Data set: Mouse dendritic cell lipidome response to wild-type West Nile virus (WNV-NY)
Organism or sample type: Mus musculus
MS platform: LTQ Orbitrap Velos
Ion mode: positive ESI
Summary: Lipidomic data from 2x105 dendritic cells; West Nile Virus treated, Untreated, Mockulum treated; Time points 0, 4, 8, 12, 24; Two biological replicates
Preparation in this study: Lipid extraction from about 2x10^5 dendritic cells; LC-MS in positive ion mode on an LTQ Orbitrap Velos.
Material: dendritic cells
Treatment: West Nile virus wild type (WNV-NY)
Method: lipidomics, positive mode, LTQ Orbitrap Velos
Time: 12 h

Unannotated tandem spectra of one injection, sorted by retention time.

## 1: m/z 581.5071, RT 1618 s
#mass/charge;height
147.1180;88
165.0926;40
201.0700;111
223.0560;59
229.0647;124
239.0498;62
259.1726;62
279.1170;103
297.1280;74
301.7368;54
337.0267;351
393.0901;515
469.1222;239
525.1855;1000

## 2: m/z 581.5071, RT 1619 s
#mass/charge;height
353.1895;57
440.6990;30
469.2556;26
525.1978;1000
526.1890;176
563.2844;26

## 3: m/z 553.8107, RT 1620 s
#mass/charge;height
275.0861;86
352.3424;100
367.3621;95
409.4341;151
413.4552;216
414.2611;1000
481.5546;198
497.2742;169
507.3196;85
525.4726;210
535.6068;785
536.4478;360
537.4023;153
544.3281;97

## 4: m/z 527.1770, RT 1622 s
#mass/charge;height
454.2484;30
469.9903;49
471.1124;1000
508.5260;39
509.4888;211
510.5740;99

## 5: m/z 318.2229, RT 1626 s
#mass/charge;height
191.2108;54
203.2144;231
217.2570;270
219.2578;104
220.2009;54
222.1544;60
231.1750;55
247.1075;52
248.3001;65
272.3373;120
273.2263;55
274.2675;52
283.3109;213
301.2950;1000

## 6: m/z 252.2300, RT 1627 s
#mass/charge;height
65.0324;48
114.0485;267
117.0030;79
121.1463;72
137.1264;60
140.1686;154
175.0924;49
207.0919;114
211.1336;121
224.1818;293
234.2166;845
235.1792;1000
236.1821;85
243.2117;686

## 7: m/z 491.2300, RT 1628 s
#mass/charge;height
95.0850;11
211.1120;11
211.7707;12
262.1915;11
323.0365;12
332.3449;12
362.1152;11
378.0966;41
379.0995;65
434.1619;59
435.1645;207
461.9925;15
491.2277;1000

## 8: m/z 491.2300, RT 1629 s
#mass/charge;height
377.0806;73
378.0520;274
379.0458;428
433.2295;50
434.1514;354
435.1164;1000
435.7226;37
473.4926;42

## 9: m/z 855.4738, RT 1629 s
#mass/charge;height
107.0502;192
163.1133;372
184.0752;65
219.1764;171
273.0913;993
402.1097;129
452.0902;36
464.0892;22
508.1527;1000
614.1956;450

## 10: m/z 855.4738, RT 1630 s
#mass/charge;height
614.1769;139
670.2391;667
726.2561;1000
727.2544;23

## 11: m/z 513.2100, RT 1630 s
#mass/charge;height
198.8766;20
245.2252;24
431.3955;22
455.1427;26
456.1447;297
457.1466;1000
483.2181;21
513.2094;787

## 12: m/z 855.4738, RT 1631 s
#mass/charge;height
614.1897;125
670.2200;619
724.5848;21
726.2820;1000

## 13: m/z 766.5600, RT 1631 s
#mass/charge;height
107.9422;22
184.0748;144
263.2407;24
319.1143;36
375.1758;1000
431.2388;968
487.3020;306
625.5258;155

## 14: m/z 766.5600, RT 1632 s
#mass/charge;height
375.1988;64
431.2556;246
487.3083;1000
625.5565;64
766.5704;54

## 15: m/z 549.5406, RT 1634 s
#mass/charge;height
104.1081;558
106.0406;100
117.0110;287
149.0614;429
167.0684;86
184.0750;1000
185.0786;218
237.2173;118
270.2811;102
274.1106;105
356.4411;83
519.1902;89
527.3727;87
531.3814;148

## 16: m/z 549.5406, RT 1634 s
#mass/charge;height
149.0572;64
184.0843;88
311.2954;81
313.3088;171
489.4548;141
490.3719;64
493.1708;80
505.2859;81
513.3831;86
517.5564;73
527.0191;71
531.4214;1000
532.3763;167
540.8275;129

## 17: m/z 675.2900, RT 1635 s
#mass/charge;height
200.9910;49
333.0862;131
388.1554;23
389.1499;197
506.1028;22
507.0966;207
562.1658;80
563.1603;1000
618.2304;51
619.2244;864
675.2872;227

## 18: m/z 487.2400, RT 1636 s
#mass/charge;height
217.0965;57
235.0825;539
281.0254;1000
431.1777;194

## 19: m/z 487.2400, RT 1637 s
#mass/charge;height
217.0903;51
235.0979;577
281.0552;1000
431.2079;171

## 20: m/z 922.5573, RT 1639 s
#mass/charge;height
311.2758;361
548.5344;622
680.5042;380
746.3440;535
784.4788;792
802.3009;336
803.4574;463
829.5565;1000
879.2898;537
886.7108;360
898.7379;345
904.2721;912
904.9534;346
918.2843;650

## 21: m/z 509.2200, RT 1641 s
#mass/charge;height
222.9766;108
279.0718;106
303.0818;39
377.2268;53
397.0669;51
439.2502;22
453.1414;1000
454.2953;29
491.4548;47

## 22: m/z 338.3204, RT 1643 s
#mass/charge;height
212.0940;206
226.1309;103
240.2113;170
268.1381;84
278.2068;125
282.1706;244
296.1353;130
302.3633;170
303.3060;121
310.2551;93
318.2917;150
320.2493;968
321.3333;1000
322.3853;114

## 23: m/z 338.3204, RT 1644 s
#mass/charge;height
170.1888;81
211.9807;107
226.1462;177
240.1740;124
249.2264;71
254.1931;87
266.2455;107
268.2718;90
282.0906;131
296.1774;101
303.3649;148
318.2613;143
320.2519;1000
321.3448;914

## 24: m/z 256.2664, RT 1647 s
#mass/charge;height
74.1038;112
129.1183;55
153.1787;51
169.0968;73
179.7943;94
184.1659;150
192.2344;43
196.2469;156
200.1981;107
214.1411;52
221.2470;72
224.2145;151
238.2837;1000
239.1770;324

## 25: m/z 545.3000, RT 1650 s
#mass/charge;height
487.2715;1000
488.2605;29
489.2997;76
527.4516;65

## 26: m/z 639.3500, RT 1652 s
#mass/charge;height
337.0254;21
338.0277;25
393.0900;44
394.0938;76
395.0952;56
433.1576;34
471.1304;20
526.1879;130
527.1916;245
582.2520;214
583.2547;1000

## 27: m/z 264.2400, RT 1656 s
#mass/charge;height
81.0889;59
110.1159;53
123.1446;118
137.1737;68
149.0838;95
150.1255;65
151.1695;53
163.1349;73
164.1393;65
166.1519;70
176.1420;65
190.1612;60
245.1990;314
246.2404;1000

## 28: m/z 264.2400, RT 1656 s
#mass/charge;height
81.0899;62
109.0742;131
123.0916;114
124.0686;57
135.0983;67
137.0181;76
149.1741;98
150.1482;108
151.0809;59
163.1393;72
164.1519;65
165.1681;57
245.2012;311
246.1737;1000

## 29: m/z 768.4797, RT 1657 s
#mass/charge;height
376.1882;65
431.2863;96
432.2328;187
433.2622;161
487.2893;189
488.3137;745
489.2815;786
509.5094;65
523.5676;73
627.6398;1000
709.7090;104
724.7084;59
732.8319;84
750.4034;92

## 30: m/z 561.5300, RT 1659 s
#mass/charge;height
263.2159;91
280.2949;461
281.2683;1000
282.3230;397
292.1888;68
319.2112;95
331.1926;120
451.1916;64
503.4116;100
505.2856;398
506.1589;118
526.4165;158
543.4248;241
544.5397;480

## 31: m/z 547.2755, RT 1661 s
#mass/charge;height
193.2023;118
292.2964;114
378.7449;125
449.4731;150
459.4649;181
465.4581;156
487.5015;219
489.3350;212
491.2576;500
502.5995;103
505.3527;112
511.4659;199
529.4576;917
530.4603;1000

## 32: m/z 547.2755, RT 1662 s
#mass/charge;height
292.3362;385
341.3083;112
441.3383;113
447.2849;94
487.3340;285
489.4303;230
491.0854;172
501.4867;102
503.3826;176
505.2592;145
515.4870;116
529.3807;1000
530.4160;530
535.8354;177

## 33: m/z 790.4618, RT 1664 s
#mass/charge;height
302.2416;385
455.1047;46
471.2279;64
511.1915;1000
605.6810;37
649.5823;94
650.9762;36
772.5977;44
773.6884;27

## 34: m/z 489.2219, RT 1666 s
#mass/charge;height
117.0110;62
147.0219;69
165.0334;52
214.1816;33
219.1177;36
235.1122;43
236.1141;38
237.1154;40
282.0768;37
283.0895;108
321.0319;281
377.0956;688
433.1584;436
489.2202;1000

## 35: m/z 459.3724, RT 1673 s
#mass/charge;height
109.0219;100
123.0583;660
145.9310;109
180.1403;273
189.1057;422
197.1668;470
204.1423;88
225.0696;490
253.0778;1000
265.0806;112
281.1353;122
337.1989;261
431.8784;95
441.3367;101

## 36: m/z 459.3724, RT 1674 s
#mass/charge;height
197.1606;124
253.1762;414
319.0916;170
359.4299;82
385.2228;124
387.3726;102
403.2955;114
413.3098;99
417.2590;84
423.4167;119
431.4649;88
441.3465;1000
442.4206;430
451.0288;79

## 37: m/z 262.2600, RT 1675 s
#mass/charge;height
113.1362;36
121.1545;65
123.1643;114
133.1351;54
137.1688;89
141.1843;31
147.1004;49
151.1801;83
161.1915;47
163.1284;166
165.2010;85
175.2153;54
207.2194;30
245.2207;1000

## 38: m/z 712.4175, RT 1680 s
#mass/charge;height
245.2891;170
261.1681;44
263.2802;169
280.2729;1000
377.1461;160
433.1911;748
472.2943;52
526.1573;49
581.2145;45
583.8534;53
656.4075;80
657.4221;50
694.4529;208
695.4888;832

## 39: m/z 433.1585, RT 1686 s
#mass/charge;height
98.9853;23
117.0111;17
147.1184;82
159.0818;9
161.1339;10
163.0170;11
189.1659;17
215.1453;22
223.0542;31
245.0000;192
279.1173;29
321.0319;95
377.0955;171
433.1588;1000

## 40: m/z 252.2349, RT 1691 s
#mass/charge;height
72.0560;29
97.1357;26
126.1039;126
136.1505;89
147.1232;92
164.1628;92
192.1725;83
196.1489;92
206.8365;38
217.2445;246
224.1319;29
233.2151;434
234.2372;1000
235.1840;425

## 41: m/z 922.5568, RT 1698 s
#mass/charge;height
286.3176;413
405.1789;269
643.4007;1000
706.2443;281
714.2946;188
740.2483;478
813.9185;406
821.4879;219
848.8002;167
866.3204;197
887.0540;280
904.6851;478
909.3612;290
913.5590;632

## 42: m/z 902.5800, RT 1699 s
#mass/charge;height
481.4156;133
584.2509;136
592.2773;116
602.9103;129
603.6019;1000
622.3798;226
623.2402;233
744.4424;146
825.6259;233
852.0121;109
858.5156;133
870.7109;191
884.6064;662
885.9299;312

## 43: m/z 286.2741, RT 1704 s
#mass/charge;height
125.0080;62
174.2216;59
177.1512;63
191.2045;66
194.1855;50
213.1560;43
214.1976;222
217.1870;38
222.9706;49
225.0840;54
230.1681;162
241.2708;87
268.3030;1000
269.1216;109

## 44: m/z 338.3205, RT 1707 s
#mass/charge;height
95.0862;594
121.1021;680
123.1181;362
135.1174;303
149.1348;346
163.0184;278
172.0078;1000
176.0042;338
186.0243;661
226.0565;355
240.0714;265
242.0881;336
318.2161;445
321.2840;377

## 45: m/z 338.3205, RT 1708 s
#mass/charge;height
172.0800;110
212.0174;128
226.0454;140
235.2576;99
240.1534;167
249.1840;92
254.1388;107
267.1936;784
282.3472;145
296.2394;158
303.1885;101
318.3512;159
320.2061;653
321.3053;1000

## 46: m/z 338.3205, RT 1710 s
#mass/charge;height
212.0689;103
226.0803;119
237.1737;101
240.1107;328
249.2332;96
267.1982;1000
279.0952;98
283.1480;92
293.3114;111
303.2640;250
318.2655;235
320.1962;834
321.1909;812
328.9821;102

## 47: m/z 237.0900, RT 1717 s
#mass/charge;height
116.9692;1000
134.9799;115
152.9907;30
195.0382;422

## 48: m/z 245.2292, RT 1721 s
#mass/charge;height
109.1300;116
119.0487;164
121.1493;306
123.1271;124
133.0579;434
135.0644;240
147.0685;839
149.0676;440
161.0988;859
163.1200;544
175.1128;1000
189.1037;698
203.1261;279
217.1503;353

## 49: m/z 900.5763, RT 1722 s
#mass/charge;height
322.2944;257
532.4619;101
565.4215;194
601.5378;324
621.2819;1000
623.3776;223
792.4606;105
795.5652;107
844.5073;268
856.5542;202
864.2373;119
882.3462;141
883.7415;207
892.0591;166

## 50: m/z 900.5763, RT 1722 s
#mass/charge;height
443.3444;126
503.0497;138
509.3017;172
602.3658;137
621.3076;1000
623.4659;292
635.3607;175
708.4517;174
757.5957;124
781.1255;218
844.5172;494
867.5370;115
882.4246;285
883.7329;177

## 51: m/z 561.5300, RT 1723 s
#mass/charge;height
263.3323;225
264.1305;42
280.2842;1000
281.3196;435
333.2444;43
479.5009;51
503.3413;141
505.2385;242
506.2601;46
526.6113;208
528.5933;45
543.5283;177
544.4993;471
550.4937;120

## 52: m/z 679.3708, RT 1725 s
#mass/charge;height
291.3091;320
336.1758;248
400.3789;388
451.4500;492
473.2296;306
533.3772;281
538.3260;250
539.9081;258
607.4133;306
621.6281;301
623.3546;1000
651.2560;522
661.6033;633
662.4913;775

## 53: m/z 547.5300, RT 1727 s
#mass/charge;height
268.2352;394
280.1649;597
311.1831;104
355.1692;121
391.3513;120
433.2548;230
434.2666;548
491.3310;303
501.4096;104
502.2750;351
515.3969;186
529.4668;872
530.4485;1000
536.1420;432

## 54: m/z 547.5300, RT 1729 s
#mass/charge;height
245.1667;248
268.2957;349
280.2757;632
353.1354;232
434.2687;368
475.1462;194
487.2515;205
488.2280;210
491.2036;404
502.2953;639
515.5137;220
529.5225;807
530.5485;1000
536.1889;309

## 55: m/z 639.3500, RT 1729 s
#mass/charge;height
331.1343;119
337.0267;23
338.0325;24
369.1870;38
377.0954;54
387.1977;105
393.0904;34
394.0941;64
395.0962;57
433.1585;169
526.1888;110
527.1915;264
582.2517;216
583.2551;1000

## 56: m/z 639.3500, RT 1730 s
#mass/charge;height
387.2241;46
433.1413;157
527.2548;27
582.2845;195
583.2552;1000
584.2264;44
622.3514;76

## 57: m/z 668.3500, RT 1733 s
#mass/charge;height
387.2587;31
433.1276;115
583.3025;51
612.3698;24
622.5109;32
623.3707;213
639.3080;1000
640.1257;44

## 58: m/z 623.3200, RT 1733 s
#mass/charge;height
147.1183;230
148.1216;144
244.9999;205
246.0029;58
296.1141;45
321.0316;60
322.0365;47
377.0952;95
378.0981;98
379.0996;47
433.1580;332
434.1612;705
435.1642;368
623.3229;1000

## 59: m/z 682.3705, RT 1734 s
#mass/charge;height
168.1528;20
232.1360;22
264.2736;25
393.0862;49
408.7310;21
525.1842;125
581.2486;1000
618.8818;20
637.3122;615

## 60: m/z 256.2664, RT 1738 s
#mass/charge;height
116.1080;50
147.1091;66
156.0899;52
179.8674;100
184.0689;59
192.0734;107
198.1364;64
200.1956;140
210.1564;62
222.0112;59
224.1116;322
228.0925;145
238.1556;1000
239.1969;287

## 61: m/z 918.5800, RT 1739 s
#mass/charge;height
282.2578;51
283.3153;89
311.3282;69
566.4910;72
632.6855;40
637.4143;1000
638.3800;540
639.4026;545
781.4790;46
860.4128;43
874.7195;139
890.6863;60
900.6195;57
901.6661;291

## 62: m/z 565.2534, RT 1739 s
#mass/charge;height
133.0873;87
215.1453;213
223.0539;241
241.0647;79
271.2080;292
279.1167;289
283.2661;158
284.2691;126
297.1279;739
335.1804;181
377.0950;155
453.1267;210
509.1906;331
565.2522;1000

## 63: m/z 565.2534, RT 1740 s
#mass/charge;height
215.1480;47
241.2045;49
271.2173;95
279.1063;72
283.2724;48
284.2614;27
297.1213;90
309.3269;35
335.1485;179
453.1056;77
509.1749;1000
547.4481;53
548.4001;26
556.5408;150

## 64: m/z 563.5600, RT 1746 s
#mass/charge;height
95.0864;64
95.8560;40
112.0126;42
161.9839;41
180.9418;42
238.2989;41
276.1176;49
358.0954;48
384.7721;41
422.3067;40
451.0910;355
487.1858;49
507.1535;1000
508.1597;244

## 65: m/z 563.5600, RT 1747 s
#mass/charge;height
265.2849;33
280.3379;36
282.2594;1000
283.3150;62
391.3878;32
503.5126;74
505.4271;46
507.1752;409
508.2217;138
509.4648;35
531.5001;34
545.5591;170
546.4769;83
554.6313;43

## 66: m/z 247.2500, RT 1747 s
#mass/charge;height
93.0709;23
95.0865;51
107.0867;42
109.1023;41
121.1025;108
135.1182;172
149.1340;145
151.1495;20
162.1374;20
163.1498;105
165.1652;22
177.1657;60
191.1817;46
247.2462;1000

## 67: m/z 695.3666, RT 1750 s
#mass/charge;height
311.2621;947
355.8882;215
357.8371;259
474.4648;266
522.4797;215
532.9478;267
561.3109;270
621.3606;281
639.3295;288
677.9341;748
678.6127;643
683.6116;612
684.6109;278
686.7402;1000

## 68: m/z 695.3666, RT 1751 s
#mass/charge;height
177.1397;210
233.1477;343
311.3387;1000
415.7556;255
503.7509;287
637.3013;198
639.4190;251
640.0433;243
657.5250;253
677.4406;404
678.3737;922
683.9176;350
686.5560;997
687.2666;193

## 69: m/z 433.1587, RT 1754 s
#mass/charge;height
98.9853;56
147.1184;143
159.0821;15
161.1341;17
163.0172;19
189.1656;22
215.1451;30
223.0544;44
245.0000;252
271.2089;15
279.1173;36
321.0320;107
377.0955;156
433.1586;1000

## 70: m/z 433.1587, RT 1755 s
#mass/charge;height
215.0781;64
222.9498;47
245.0075;89
271.2334;61
279.0530;169
289.1712;24
320.9326;252
322.9499;39
335.1169;262
377.0639;1000
378.0272;43
415.3343;88
416.3773;50
433.1599;240

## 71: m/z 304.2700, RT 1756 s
#mass/charge;height
114.9307;828
124.9110;809
163.8053;998
207.9130;843
212.2433;812
239.7641;899
242.8616;919
244.0730;1000

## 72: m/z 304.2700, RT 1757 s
#mass/charge;height
84.1006;71
165.0876;60
191.1010;40
203.1830;80
234.2646;91
244.2218;46
245.2025;57
257.2375;52
258.2418;43
261.2208;40
268.3318;171
269.2214;302
286.2380;360
287.1847;1000

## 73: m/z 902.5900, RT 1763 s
#mass/charge;height
312.2428;333
429.1701;228
510.2828;403
603.5667;785
605.6709;297
709.0979;770
745.4392;226
770.3114;351
820.3401;241
846.5070;260
858.1219;237
865.1471;320
884.7611;1000
885.7515;574

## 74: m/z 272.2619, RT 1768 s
#mass/charge;height
93.8627;421
94.1083;471
98.9750;494
119.9598;466
134.1607;406
137.1269;417
158.1553;654
159.1585;1000
231.0807;441
237.8865;432

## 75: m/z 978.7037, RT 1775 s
#mass/charge;height
283.1841;667
309.2050;23
327.2202;25
397.2358;21
415.3621;70
679.4360;33
917.7242;39
961.0394;130
961.7059;1000

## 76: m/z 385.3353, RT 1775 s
#mass/charge;height
95.0869;652
109.1024;848
123.1175;837
149.1349;608
163.1488;660
172.1714;583
247.2453;550
252.0926;456
259.1932;538
271.1609;1000
313.3265;585
357.0637;467
367.2701;703
371.6545;409

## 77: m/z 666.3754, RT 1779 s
#mass/charge;height
215.1455;27
223.0545;32
271.2087;75
279.1175;90
335.1805;121
433.1583;52
453.1276;63
509.1905;386
565.2540;155
621.3168;1000

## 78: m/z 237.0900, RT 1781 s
#mass/charge;height
116.9692;1000
134.9799;138
152.9906;43
195.0381;818
237.0862;53

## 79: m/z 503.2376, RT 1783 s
#mass/charge;height
377.1152;969
378.0877;22
433.1363;1000
447.1754;275
485.3842;32

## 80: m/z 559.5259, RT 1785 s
#mass/charge;height
280.2605;387
311.3718;33
388.4803;43
402.4842;93
416.4723;38
433.1764;38
461.4471;30
503.9389;86
507.3677;41
524.5690;199
525.4734;47
542.5137;1000
543.4271;36
551.5811;30

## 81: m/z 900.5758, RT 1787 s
#mass/charge;height
256.0074;137
420.4594;125
445.3211;212
457.2908;175
509.1772;432
601.5819;324
609.5919;135
621.3345;1000
665.4464;239
682.5720;268
706.9280;182
844.5117;304
865.7565;145
881.1508;153

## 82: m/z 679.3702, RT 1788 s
#mass/charge;height
194.2176;245
318.2371;182
319.1414;246
335.4173;182
336.2167;231
337.2460;177
341.2956;285
433.3440;167
461.2682;1000
496.0702;198
623.4633;562
634.4319;202
661.4893;266
662.4417;413

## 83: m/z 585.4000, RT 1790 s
#mass/charge;height
133.0872;41
163.1133;35
164.1172;31
219.1765;864
220.1799;1000
221.1831;398
311.2975;43

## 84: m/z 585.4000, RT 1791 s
#mass/charge;height
219.1754;871
220.1768;1000
221.1668;459
456.2412;29
512.3280;40
567.5942;37
568.4830;121

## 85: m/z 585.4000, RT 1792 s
#mass/charge;height
219.1732;859
220.1621;1000
221.1468;421
221.7829;24
456.1809;30
512.3503;33
567.5195;38
568.4458;120

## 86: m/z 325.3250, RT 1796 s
#mass/charge;height
97.1312;134
109.1498;125
111.1293;190
123.1542;211
165.1772;158
179.2026;245
191.2144;117
217.2435;369
235.1729;884
253.2177;744
280.2401;526
289.3160;501
293.3567;129
307.3328;1000

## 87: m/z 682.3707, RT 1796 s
#mass/charge;height
206.0599;38
256.1122;38
283.1475;46
312.1759;22
337.0266;65
393.0899;165
469.1228;27
525.1848;370
581.2491;1000
637.3112;199

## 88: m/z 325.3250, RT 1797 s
#mass/charge;height
97.0687;106
123.1390;130
135.1310;115
151.1727;125
205.1951;90
217.2300;424
235.1766;729
253.3004;888
269.3345;208
280.2109;1000
289.3271;332
293.3442;194
307.2208;972
308.0207;137

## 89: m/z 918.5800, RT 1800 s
#mass/charge;height
311.3625;68
581.3832;31
583.4037;35
599.7820;36
620.8695;20
637.3260;1000
638.3715;698
639.3143;788
658.5299;26
824.3751;24
833.4446;20
883.6395;34
900.8438;97
901.7113;85

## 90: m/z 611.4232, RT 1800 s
#mass/charge;height
285.0108;22
355.0728;55
356.0737;73
443.1806;125
499.2447;1000
555.3068;205

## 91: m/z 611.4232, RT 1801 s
#mass/charge;height
355.0906;74
356.0877;96
482.2195;22
499.3513;92
538.1982;37
555.2941;1000
556.0867;39
593.4083;36
594.4529;43
